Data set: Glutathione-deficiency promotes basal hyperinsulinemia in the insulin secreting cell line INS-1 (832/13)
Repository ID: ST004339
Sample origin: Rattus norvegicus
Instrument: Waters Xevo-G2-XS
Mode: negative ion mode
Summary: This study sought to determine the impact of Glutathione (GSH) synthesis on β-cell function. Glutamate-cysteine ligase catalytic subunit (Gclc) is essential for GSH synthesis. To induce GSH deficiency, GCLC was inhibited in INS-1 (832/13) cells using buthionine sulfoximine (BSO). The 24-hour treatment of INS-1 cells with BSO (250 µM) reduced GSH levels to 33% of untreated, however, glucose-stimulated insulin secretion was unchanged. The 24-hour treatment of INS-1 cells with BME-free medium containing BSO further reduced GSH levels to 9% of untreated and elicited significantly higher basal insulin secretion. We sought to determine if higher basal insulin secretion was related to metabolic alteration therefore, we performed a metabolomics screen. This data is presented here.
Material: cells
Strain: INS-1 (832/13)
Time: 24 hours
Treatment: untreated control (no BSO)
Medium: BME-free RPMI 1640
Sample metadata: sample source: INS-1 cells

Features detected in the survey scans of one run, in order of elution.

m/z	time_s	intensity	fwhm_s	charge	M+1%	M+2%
510.372	468	1.2e4	3	-	-	-
272.958	468	9.4e3	3	-	-	-
311.168	468	6.5e3	5	1	21	-
585.957	468	5.1e3	4	-	-	-
487.977	468	5.4e4	4	1	10	-
201.025	468	3.0e4	6	1	18	-
565.954	468	1.8e4	4	-	-	-
96.961	468	1.7e4	3	-	-	-
450.901	468	7.6e3	3	-	-	-
408.216	468	5.2e3	3	-	-	-
547.943	468	3.5e4	5	1	13	16
606.075	468	3.1e4	13	-	-	-
1153.541	468	2.2e4	2	2	129	-
768.692	468	8.0e3	2	3	149	-
405.116	469	6.6e4	3	1	15	3
387.105	469	6.4e4	2	1	16	3
409.110	469	5.4e4	3	1	14	4
241.013	469	5.1e4	3	1	7	-
391.099	469	2.2e4	3	1	15	-
373.088	469	1.7e4	2	-	-	-
339.324	469	1.5e4	2	-	-	-
320.979	469	1.2e4	4	-	-	-
329.099	469	8.5e3	2	-	-	-
347.109	469	6.4e3	3	-	-	-
1056.938	469	5.7e3	5	1	41	24
813.654	469	2.6e4	2	2	63	-
386.928	469	2.0e4	2	-	-	-
813.404	469	1.6e4	2	2	151	-
788.849	469	1.1e4	2	2	78	-
650.718	469	8.4e3	2	-	-	-
650.919	469	7.5e3	2	-	-	-
416.967	469	6.7e3	3	-	-	-
802.366	469	6.4e3	2	3	139	-
579.269	469	7.2e4	2	-	-	-
620.055	469	4.6e4	2	1	15	-
579.467	469	2.1e4	1	-	-	-
421.055	469	1.2e4	2	-	-	-
802.194	469	1.1e4	2	1	30	-
605.099	470	1.7e4	2	-	-	-
607.078	470	6.6e3	13	-	-	-
